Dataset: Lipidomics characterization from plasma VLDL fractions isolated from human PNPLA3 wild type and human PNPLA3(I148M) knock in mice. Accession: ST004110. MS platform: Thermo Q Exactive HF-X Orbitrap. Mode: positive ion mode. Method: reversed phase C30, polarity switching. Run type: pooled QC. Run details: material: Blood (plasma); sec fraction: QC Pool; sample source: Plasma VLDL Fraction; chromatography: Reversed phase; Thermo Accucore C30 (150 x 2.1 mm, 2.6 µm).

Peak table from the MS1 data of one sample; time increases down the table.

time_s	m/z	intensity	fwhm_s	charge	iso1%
1510	283.0801	5.3e5	151	-	-
1510	350.2664	5.2e5	136	-	-
1510	1024.0467	4.3e5	41	-	-
1510	1052.0779	3.9e5	11	-	-
1510	744.6742	3.8e5	10	-	-
1510	1054.0948	3.5e5	15	-	-
1510	787.6909	3.5e5	12	-	-
1510	886.9116	3.5e5	20	-	-
1510	1005.0322	3.0e5	5	-	-
1510	202.1380	2.7e5	11	-	-
1510	376.3184	6.8e5	146	-	-
1510	939.0120	4.8e5	146	-	-
1510	201.1597	4.7e5	195	-	-
1510	582.5642	3.9e5	32	-	-
1510	648.6298	3.6e5	10	-	-
1510	1238.2459	3.6e5	9	1	76
1510	1000.9836	3.4e5	7	-	-
1510	1092.1395	3.1e5	7	1	107
1510	354.3364	3.0e5	10	-	-
1510	267.1564	2.4e5	6	-	-
1510	685.6596	2.2e5	8	-	-
1511	211.1805	3.4e5	11	-	-
1511	1140.1361	3.4e5	6	-	-
1512	1063.1086	4.0e5	11	1	84
1512	503.4937	3.7e5	23	-	-
1512	966.9798	3.3e5	9	-	-
1512	951.9880	3.3e5	4	-	-
1512	956.9556	3.3e5	8	-	-
1512	751.6324	3.2e5	6	-	-
1512	817.8183	2.9e5	10	-	-
1512	527.4351	2.9e5	12	-	-
1513	995.0742	4.2e5	143	-	-
1513	814.8565	3.6e5	12	-	-
1513	739.7038	3.3e5	15	-	-
1513	1134.2261	2.4e5	8	-	-
1513	365.1549	2.3e5	7	-	-
1514	1007.0471	3.7e5	7	-	-
1514	538.5088	3.4e5	15	-	-
1515	224.8313	4.1e5	24	-	-
1515	723.5116	3.3e5	7	-	-
1516	205.1294	1.1e6	247	-	-
1516	924.9681	4.1e5	9	-	-
1516	393.3328	3.6e5	5	-	-
1516	344.2278	3.1e5	26	-	-
1516	972.0068	2.4e5	5	-	-
1517	680.5785	5.2e5	135	-	-
1517	307.2488	3.1e5	5	-	-
1517	275.1230	1.1e6	10	-	-
1517	253.1406	5.7e5	120	-	-
1517	705.5914	4.1e5	5	-	-
1517	283.2243	4.0e5	26	-	-
1517	341.1113	3.0e5	4	-	-
1517	279.1437	2.7e5	7	-	-
1518	253.1270	1.1e6	18	-	-
1518	226.1912	7.5e5	9	-	-
1518	214.1298	7.1e5	11	-	-
1518	207.0853	6.0e5	139	-	-
1518	283.1756	5.8e5	31	-	-
1518	341.2660	5.2e5	10	-	-
1518	309.2280	4.2e5	21	-	-
1518	385.2922	4.0e5	5	-	-
1518	457.2771	3.8e5	11	-	-
1518	248.1119	3.1e5	10	-	-
1518	251.1249	2.9e5	4	-	-
1518	369.2975	2.6e5	6	-	-
1518	276.1190	2.6e5	5	-	-
1518	313.1166	2.6e5	3	-	-
1518	248.1868	2.4e5	12	-	-
1518	343.2454	2.3e5	3	-	-
1519	279.2541	1.1e6	12	-	-
1519	213.0869	1.0e6	5	-	-
1519	399.3080	1.0e6	7	-	-
1519	261.1309	7.2e5	11	-	-
1519	443.3343	6.8e5	10	-	-
1519	221.1009	6.4e5	7	-	-
1519	240.1079	4.9e5	14	-	-
1519	213.1097	4.8e5	155	-	-
1519	243.1095	4.5e5	88	-	-
1519	243.1451	4.5e5	62	-	-
1519	282.1172	4.3e5	43	-	-
1519	267.1564	3.8e5	15	-	-
1519	255.1448	3.5e5	9	-	-
1519	311.2077	3.3e5	7	-	-
1519	305.1570	3.2e5	5	-	-
1519	331.2091	3.1e5	3	-	-
1519	316.1725	3.1e5	5	-	-
1519	263.1494	3.0e5	18	-	-
1519	276.1565	2.9e5	10	-	-
1519	257.1142	2.8e5	4	-	-
1519	325.2343	2.8e5	15	-	-
1519	290.2337	2.6e5	12	-	-
1519	425.2871	2.6e5	7	-	-
1520	301.1616	1.0e6	8	-	-
1520	249.1707	9.9e5	8	-	-
1520	269.1606	9.5e5	8	-	-
1520	293.2333	9.0e5	13	-	-
1520	311.1439	8.6e5	8	-	-
1520	289.1614	8.5e5	5	-	-
1520	295.2490	8.0e5	7	-	-
1520	277.2385	7.6e5	14	-	-
1520	243.1814	7.3e5	17	-	-
1520	279.1814	7.2e5	10	-	-
1520	241.0956	6.8e5	13	-	-
1520	231.1451	6.4e5	10	-	-
1520	361.2326	6.2e5	9	-	-
1520	215.1254	6.0e5	91	-	-
1520	231.1350	5.9e5	11	-	-
1520	277.1403	5.8e5	33	-	-
1520	255.0749	5.5e5	14	-	-
1520	260.1353	5.3e5	9	-	-
1520	295.2128	5.1e5	13	-	-
1520	269.1970	4.9e5	26	-	-
1520	244.1403	4.4e5	12	-	-
1520	242.1610	4.2e5	11	-	-
1520	210.1601	4.1e5	9	-	-
1520	258.1560	4.0e5	10	-	-
1520	249.1336	3.9e5	10	-	-
1520	281.1595	3.9e5	8	-	-
1520	263.2227	3.7e5	10	-	-
1520	293.1969	3.7e5	11	-	-
1520	220.1192	3.7e5	10	-	-
1520	218.1263	3.7e5	5	-	-
1520	365.2292	3.6e5	8	-	-
1520	322.1618	3.4e5	7	-	-
1520	297.2283	2.9e5	10	-	-
1520	343.2340	2.9e5	3	-	-
1520	341.2294	2.8e5	13	-	-
1520	259.1400	2.8e5	3	-	-
1520	319.1496	2.8e5	5	-	-
1520	343.2234	2.8e5	8	-	-
1520	291.2177	2.5e5	18	-	-
1520	257.0703	2.2e5	3	-	-
1521	279.2178	1.2e6	14	-	-
1521	255.1814	9.6e5	12	-	-
1521	265.1657	8.9e5	10	-	-
1521	335.2185	8.8e5	8	-	-
1521	294.9387	8.4e5	5	-	-
1521	313.1615	7.2e5	9	-	-
1521	317.1567	6.9e5	10	-	-
1521	415.3029	6.0e5	9	-	-
1521	254.1240	5.8e5	9	-	-
1521	235.1185	5.8e5	7	-	-
1521	229.1659	5.8e5	21	-	-
1521	248.1504	5.8e5	8	-	-
1521	362.9260	5.7e5	4	-	-
1521	268.1766	5.6e5	15	-	-
1521	287.1821	5.5e5	9	-	-
1521	355.2086	5.1e5	8	-	-
1521	324.1772	4.8e5	6	-	-
1521	295.1508	4.8e5	10	-	-
1521	387.2103	4.5e5	7	-	-
1521	277.1658	4.5e5	5	-	-
1521	307.1498	4.4e5	11	-	-
1521	296.1331	4.2e5	7	-	-
1521	241.1293	4.0e5	16	-	-
1521	335.1440	3.8e5	6	-	-
1521	276.1450	3.8e5	4	-	-
1521	307.1762	3.6e5	5	-	-
1521	277.2021	3.4e5	15	-	-
1521	252.1085	3.3e5	5	-	-
1521	280.1386	3.0e5	3	-	-
1521	278.1972	3.0e5	10	-	-
1521	242.1247	2.9e5	10	-	-
1521	358.1828	2.9e5	7	-	-
1521	241.0694	2.7e5	16	-	-
1521	291.2539	2.7e5	7	-	-
1521	232.1549	2.6e5	15	-	-
1521	265.1404	2.6e5	5	-	-
1521	247.0778	2.5e5	3	-	-
1521	391.2444	2.4e5	6	-	-
1521	296.1711	2.4e5	8	-	-
1521	379.2449	2.2e5	10	-	-
1522	313.1978	1.1e6	9	-	-
1522	365.2043	1.1e6	5	-	-
1522	268.1401	1.1e6	6	-	-
1522	367.2085	9.3e5	5	-	-
1522	351.1766	9.3e5	7	-	-
1522	265.2021	9.1e5	12	-	-
1522	349.2339	8.5e5	10	-	-
1522	321.1657	7.5e5	8	-	-
1522	307.1874	7.4e5	8	-	-
1522	226.1300	7.4e5	10	-	-
1522	270.1558	6.7e5	8	-	-
1522	455.2355	6.2e5	7	-	-
1522	430.9135	5.7e5	5	-	-
1522	303.1561	5.6e5	6	-	-
1522	263.1865	5.5e5	16	-	-
1522	274.1507	5.4e5	7	-	-
1522	351.2501	5.3e5	9	-	-
1522	451.2030	5.3e5	4	-	-
1522	365.1922	5.2e5	12	-	-
1522	351.2137	5.2e5	9	-	-
1522	280.1762	5.1e5	11	-	-
1522	367.2448	4.8e5	10	-	-
1522	399.2099	4.8e5	5	-	-
1522	279.1563	4.6e5	13	-	-
1522	381.2239	4.5e5	6	-	-
1522	272.9442	4.4e5	5	-	-
1522	210.1349	4.3e5	6	-	-
1522	357.1878	4.2e5	8	-	-
1522	383.2151	4.2e5	6	-	-
1522	354.1881	4.1e5	8	-	-
1522	295.9563	4.1e5	5	-	-
1522	219.1604	4.0e5	13	-	-
1522	261.1708	3.7e5	7	-	-
1522	369.2244	3.7e5	7	-	-
1522	397.2307	3.7e5	6	-	-
1522	249.2072	3.7e5	11	-	-
1522	363.2133	3.6e5	6	-	-
1522	238.1296	3.6e5	7	-	-
1522	267.1440	3.5e5	9	-	-
1522	256.1401	3.5e5	7	-	-
1522	319.1874	3.5e5	9	-	-
1522	305.1970	3.5e5	8	-	-
1522	343.2088	3.4e5	7	-	-
1522	365.1548	3.4e5	6	-	-
1522	423.2091	3.4e5	6	-	-
1522	212.1141	3.3e5	8	-	-
1522	272.1351	3.3e5	7	-	-
1522	302.2336	3.3e5	9	-	-
1522	437.2247	3.3e5	6	-	-
1522	348.1774	3.2e5	6	-	-
1522	213.2072	3.2e5	10	-	-
1522	262.1292	3.2e5	7	-	-
1522	333.1656	3.1e5	4	-	-
1522	359.2914	3.1e5	6	-	-
1522	409.2549	3.0e5	6	-	-
1522	342.1877	3.0e5	10	-	-
1522	372.1988	3.0e5	6	-	-
1522	498.9011	2.9e5	4	-	-
1522	303.2540	2.9e5	12	-	-
1522	401.3020	2.9e5	13	-	-
1522	291.1811	2.8e5	7	-	-
1522	322.1982	2.8e5	10	-	-
1522	204.1240	2.7e5	6	-	-
1522	307.2127	2.6e5	13	-	-
1522	377.2289	2.6e5	7	-	-
1522	381.1992	2.4e5	5	-	-
1523	345.2758	1.1e6	7	-	-
1523	321.2031	1.1e6	7	-	-
1523	309.2029	1.1e6	10	-	-
1523	205.1700	9.1e5	7	-	-
1523	363.2249	7.8e5	6	-	-
1523	269.1718	7.6e5	31	-	-
1523	282.1558	6.6e5	6	-	-
1523	288.9216	6.4e5	6	-	-
1523	283.2126	6.4e5	13	-	-
1523	382.1825	6.0e5	5	-	-
1523	425.2253	5.9e5	5	-	-
1523	413.2256	5.9e5	7	-	-
1523	293.2081	5.6e5	16	-	-
1523	439.2039	5.3e5	6	-	-
1523	329.1566	5.3e5	6	-	-
1523	429.2205	5.2e5	6	-	-
1523	279.1924	5.0e5	13	-	-
1523	395.2149	5.0e5	6	-	-
1523	252.1815	4.6e5	16	-	-
1523	409.2304	4.4e5	7	-	-
1523	219.1240	4.3e5	9	-	-
1523	336.1772	4.2e5	6	-	-
1523	467.2355	4.1e5	6	-	-
1523	266.1972	4.0e5	13	-	-
1523	291.1925	4.0e5	9	-	-
1523	335.1819	4.0e5	8	-	-
1523	401.2255	3.6e5	6	-	-
1523	233.1395	3.6e5	8	-	-
1523	363.2498	3.6e5	8	-	-
1523	321.2394	3.5e5	16	-	-
1523	333.2031	3.4e5	8	-	-
1523	347.2184	3.3e5	10	-	-
1523	346.1619	3.2e5	6	-	-
1523	370.1828	3.0e5	5	-	-
1523	247.1915	2.9e5	8	-	-
1523	294.1920	2.6e5	10	-	-
1523	257.1970	2.6e5	14	-	-
1523	303.1923	2.4e5	7	-	-
1523	363.1539	2.3e5	15	-	-
1523	349.1600	2.3e5	4	-	-
1523	282.2003	2.2e5	5	-	-
1524	297.1666	1.1e6	9	-	-
1524	337.1979	1.0e6	7	1	24
1524	295.2239	9.0e5	11	-	-
1524	212.1516	6.7e5	7	-	-
1524	257.1606	6.0e5	12	-	-
1524	281.2333	5.9e5	16	-	-
1524	222.1350	5.9e5	15	-	-
1524	453.2196	5.2e5	6	-	-
1524	220.9346	5.2e5	6	-	-
1524	347.2552	5.1e5	11	-	-
1524	228.1456	4.9e5	15	-	-
1524	291.1558	4.9e5	11	-	-
1524	441.2200	4.7e5	6	-	-
1524	205.0196	4.7e5	5	-	-
1524	236.1505	4.4e5	9	-	-
1524	345.2393	4.3e5	10	-	-
1524	308.1824	4.2e5	8	-	-
1524	403.3176	4.1e5	12	-	-
1524	349.2092	4.1e5	6	-	-
1524	356.2037	3.9e5	8	-	-
1524	233.1759	3.9e5	11	-	-
1524	250.1660	3.7e5	9	-	-
1524	263.1614	3.5e5	8	-	-
1524	240.1821	3.5e5	24	-	-
1524	266.1608	3.4e5	9	-	-
1524	352.2089	3.3e5	9	-	-
1524	305.2082	3.3e5	14	-	-
1524	278.2339	3.3e5	5	-	-
1524	381.2359	3.2e5	8	-	-
1524	411.2097	3.2e5	7	-	-
1524	366.1881	3.2e5	5	-	-
1524	340.1721	3.2e5	8	-	-
1524	396.1986	3.1e5	3	-	-
1524	283.1510	3.1e5	10	-	-
1524	225.2071	3.0e5	6	-	-
1524	349.1977	3.0e5	11	-	-
1524	338.1929	3.0e5	9	-	-
1524	393.2358	3.0e5	5	-	-
1524	331.2238	2.9e5	13	-	-
1524	350.1932	2.8e5	6	-	-
1524	282.1921	2.7e5	14	-	-
1524	264.1815	2.4e5	11	-	-
1524	245.1607	2.4e5	6	-	-
1524	289.2383	2.4e5	14	-	-
1524	246.1013	1.2e6	10	1	26
1524	295.1875	1.1e6	13	-	-
1524	253.1770	9.3e5	10	-	-
1524	224.1506	8.9e5	10	-	-
1524	210.1733	8.7e5	5	-	-
1524	283.1874	8.0e5	11	-	-
1524	265.1770	7.8e5	10	-	-
1524	353.2292	7.7e5	13	-	-
1524	379.2198	7.3e5	6	-	-
1524	249.1544	7.2e5	9	-	-
1524	427.2413	6.8e5	8	-	-
1524	309.1664	5.4e5	9	-	-
1524	443.2361	4.8e5	6	-	-
1524	247.1551	4.6e5	9	-	-
1524	233.0784	4.4e5	108	-	-
1524	230.1862	3.9e5	10	-	-
1524	305.1714	3.7e5	6	-	-
1524	217.1197	3.6e5	22	-	-
1524	289.1153	3.6e5	13	-	-
1524	250.1294	3.3e5	12	-	-
1524	377.2043	3.3e5	8	-	-
1524	275.1612	3.2e5	30	-	-
1524	327.2135	3.0e5	13	-	-
1524	251.1614	3.0e5	21	-	-
1524	305.2446	3.0e5	7	-	-
1524	339.2501	2.7e5	12	-	-
1524	469.2512	2.7e5	3	-	-
1524	317.1937	2.7e5	8	-	-
1524	277.1768	2.6e5	14	-	-
1524	214.1914	2.6e5	6	-	-
1524	254.1973	2.5e5	15	-	-
1524	421.2304	2.2e5	6	-	-
1525	362.1507	8.6e5	48	-	-
1525	213.1709	8.0e5	15	-	-
1525	211.0925	6.1e5	16	-	-
1525	269.2333	6.1e5	8	-	-
1525	242.1723	4.4e5	7	-	-
1525	412.3179	3.6e5	11	-	-
1525	283.0800	2.2e5	10	-	-
1526	215.1615	7.9e5	14	-	-
1526	319.2238	5.3e5	14	-	-
1526	301.2232	5.2e5	10	-	-
1526	398.3026	4.7e5	13	-	-
1526	242.1974	4.3e5	8	-	-
1526	234.1346	3.3e5	18	-	-
1526	307.2238	3.2e5	15	-	-
1527	347.2300	6.8e5	7	-	-
1527	235.1916	5.5e5	20	-	-
1527	216.1455	3.4e5	17	-	-
1528	225.1458	1.0e6	13	-	-
1528	349.2708	2.4e5	13	-	-
1529	333.2394	1.1e6	16	1	17
1529	333.2144	3.0e5	9	-	-
1530	203.1503	9.5e5	26	-	-
1530	271.1875	7.5e5	26	-	-
1530	265.2385	5.6e5	25	-	-
1530	311.2186	4.1e5	20	-	-
1530	273.1919	2.9e5	20	-	-
1530	202.1914	2.6e5	13	-	-
1530	321.1780	2.1e5	14	-	-
1531	221.1760	1.0e6	23	-	-
1531	314.1524	3.3e5	15	-	-
1531	259.1874	2.6e5	14	-	-
1531	316.1508	2.4e5	15	-	-
1531	360.1577	2.1e5	8	-	-
1533	251.2229	7.2e5	24	-	-
1533	335.2550	6.8e5	19	-	-
1534	292.1514	3.4e5	16	-	-
1535	225.1840	4.0e5	15	-	-
1536	379.0134	1.2e6	4	-	-
1536	261.0657	1.0e6	10	-	-
1536	257.1719	9.1e5	19	-	-
1536	242.0347	7.8e5	7	-	-
1536	256.0867	6.1e5	7	1	24
1536	201.0083	3.4e5	4	-	-
1536	224.0117	3.1e5	10	-	-
1537	226.1677	7.2e5	17	-	-
1537	288.1775	3.8e5	17	-	-
1539	227.1613	9.8e5	31	-	-
1539	249.1458	7.6e5	24	-	-
1539	225.1580	2.8e5	13	-	-
1541	225.1815	2.5e5	18	-	-
1541	302.1934	2.1e5	17	-	-
1544	225.1609	3.6e5	5	-	-
1544	316.0015	2.3e5	23	-	-
1549	245.0542	3.6e5	29	-	-
1549	227.0904	3.0e5	19	-	-
1551	296.9705	2.6e5	28	-	-
1560	223.0700	4.2e5	44	-	-
